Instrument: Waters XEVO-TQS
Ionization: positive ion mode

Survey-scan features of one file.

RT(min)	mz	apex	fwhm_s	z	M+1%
0.53	164.465	8.4e6	51	-	-
0.74	369.836	8.0e6	25	-	-
0.84	160.048	8.5e6	13	-	-
1.11	215.106	9.4e6	70	-	-
1.16	180.535	2.2e7	70	-	-
1.16	184.248	1.7e7	66	-	-
1.16	141.802	1.0e7	66	-	-
1.16	119.906	9.3e6	63	-	-
1.21	163.633	1.2e8	54	-	-
1.21	165.938	7.7e7	57	-	-
1.21	166.130	7.1e7	60	-	-
1.21	166.258	4.8e7	60	-	-
1.21	181.111	4.7e7	66	-	-
1.21	168.179	4.5e7	54	-	-
1.21	205.055	4.3e7	57	-	-
1.21	164.337	4.3e7	63	-	-
1.21	204.799	3.9e7	63	-	-
1.21	180.791	3.6e7	66	-	-
1.21	180.727	3.4e7	70	-	-
1.21	168.243	3.1e7	60	-	-
1.21	182.968	3.1e7	63	-	-
1.21	182.776	2.9e7	66	-	-
1.21	206.911	2.8e7	47	-	-
1.21	182.712	2.7e7	63	-	-
1.21	207.039	2.7e7	51	-	-
1.21	182.648	2.5e7	63	-	-
1.21	207.103	2.4e7	54	-	-
1.21	182.584	2.3e7	63	-	-
1.21	205.311	2.2e7	60	-	-
1.21	209.088	1.7e7	60	-	-
1.21	208.768	1.6e7	66	-	-
1.21	347.623	1.5e7	25	-	-
1.21	238.985	1.5e7	60	-	-
1.21	164.786	1.5e7	63	-	-
1.21	207.296	1.4e7	57	-	-
1.21	238.729	1.4e7	28	-	-
1.21	161.777	1.4e7	63	-	-
1.21	209.280	1.3e7	57	-	-
1.21	164.722	1.2e7	66	-	-
1.21	161.969	1.2e7	73	-	-
